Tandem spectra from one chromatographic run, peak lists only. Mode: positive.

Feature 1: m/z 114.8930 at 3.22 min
69.0697	42
72.0807	73
74.0962	29
79.0540	100
82.0491	33
96.0806	46
101.1399	27
114.8923	29

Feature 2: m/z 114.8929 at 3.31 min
50.0555	29
63.0902	29
67.8884	40
69.0697	47
72.0806	86
74.0965	35
79.0540	100
90.0689	31
96.0806	91

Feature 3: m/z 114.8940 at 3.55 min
50.0295	34
69.0696	28
72.0806	96
79.0539	100
81.0946	26
96.0806	92

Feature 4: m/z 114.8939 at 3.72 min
65.9008	32
66.0488	30
69.0697	48
69.0840	38
72.0807	100
79.0540	98
82.0932	33
91.0569	37
96.0806	76
114.8933	44

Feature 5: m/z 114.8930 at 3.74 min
55.9054	28
64.0075	37
69.0698	49
72.0806	88
74.0599	30
74.0964	36
78.0913	36
79.0540	100
96.0807	77
97.0646	44
114.8930	35

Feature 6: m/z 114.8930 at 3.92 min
69.0699	76
72.0807	86
77.8915	29
79.0541	97
96.0806	100

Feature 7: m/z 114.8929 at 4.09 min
69.0698	38
72.0806	100
74.0962	41
79.0540	91
83.9308	30
91.0573	35
96.0807	54

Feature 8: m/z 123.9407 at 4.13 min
81.0856	40
82.0523	59
83.0602	100
110.9327	35

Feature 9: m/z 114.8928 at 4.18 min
56.8972	30
69.0697	48
69.0980	38
72.0806	100
79.0541	92
96.0806	99
101.9146	31

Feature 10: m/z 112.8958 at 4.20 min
72.0128	9
95.0239	100
96.0805	23
112.8955	19

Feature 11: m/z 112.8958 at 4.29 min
55.0464	11
94.0399	15
95.0239	100
95.0602	13
112.8956	30

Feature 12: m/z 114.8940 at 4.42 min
68.9638	28
72.0807	68
79.0540	100
96.0807	56

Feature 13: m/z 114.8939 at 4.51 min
69.0699	49
72.0806	90
79.0540	86
84.9376	29
96.0806	100
97.0842	32

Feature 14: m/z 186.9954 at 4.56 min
90.8789	6
95.9041	6
97.1159	6
104.9921	100
135.9733	6
157.8645	6
181.9473	6

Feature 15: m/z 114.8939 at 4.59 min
69.0699	32
72.0806	70
76.0635	30
79.0540	100
96.0808	62
97.0647	31

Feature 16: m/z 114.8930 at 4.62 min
69.0698	39
72.0806	92
74.0599	37
79.0541	100
96.0806	79

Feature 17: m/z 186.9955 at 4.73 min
52.9982	5
59.9597	5
104.9922	100
176.1370	6

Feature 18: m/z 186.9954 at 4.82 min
78.8730	5
92.0222	6
104.9922	100
130.1591	10

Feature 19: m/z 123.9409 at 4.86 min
83.0602	100
91.0684	27
96.0443	42
107.0603	26

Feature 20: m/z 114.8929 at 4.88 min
69.0698	48
72.0807	57
79.0540	100
96.0805	44
97.0645	26

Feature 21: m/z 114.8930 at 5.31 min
54.9356	29
56.8963	31
71.0891	33
72.0806	88
79.0540	100
96.0805	86
102.9011	33

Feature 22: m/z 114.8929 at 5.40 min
69.0698	38
72.0806	75
79.0541	100
96.0807	45

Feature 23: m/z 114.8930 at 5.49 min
69.0698	42
72.0806	89
79.0540	100
96.0806	79
99.0441	27

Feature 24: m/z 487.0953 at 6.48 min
53.9510	4
69.8810	5
102.9758	5
112.0212	14
128.9535	7
140.0161	100
144.9268	12
160.9009	10
168.0109	31
169.0426	20
176.8743	6
197.0375	13
215.0479	32
225.0303	5
243.0426	87
247.8566	5
328.1642	5
399.2730	5
477.8310	5

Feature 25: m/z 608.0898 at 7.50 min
93.1122	4
97.0282	5
131.9489	3
144.9266	5
152.0563	100
153.0594	19
154.0617	6
160.9007	6
199.1777	5
304.8722	4
349.7217	4
363.0155	4
446.0350	16
469.9802	4
481.1242	4
586.8793	5

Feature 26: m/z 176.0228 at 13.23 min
58.9450	5
98.9750	11
114.8508	5
118.0861	100

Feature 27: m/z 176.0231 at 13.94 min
86.9180	5
95.0568	6
98.9751	20
118.0860	100

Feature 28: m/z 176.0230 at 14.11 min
68.9013	6
98.9752	23
116.9858	14
117.1576	7
118.0861	100
158.9008	7

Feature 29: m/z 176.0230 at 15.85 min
98.9752	56
116.9858	36
118.0860	100
134.9966	8

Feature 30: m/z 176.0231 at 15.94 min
55.0393	6
56.9026	6
84.0389	5
98.9753	38
116.9858	31
118.0861	100
168.8162	7
170.0266	6

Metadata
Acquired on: Thermo Fusion
Run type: standard
Method: positive ion mode
Material: metabolite standards
Data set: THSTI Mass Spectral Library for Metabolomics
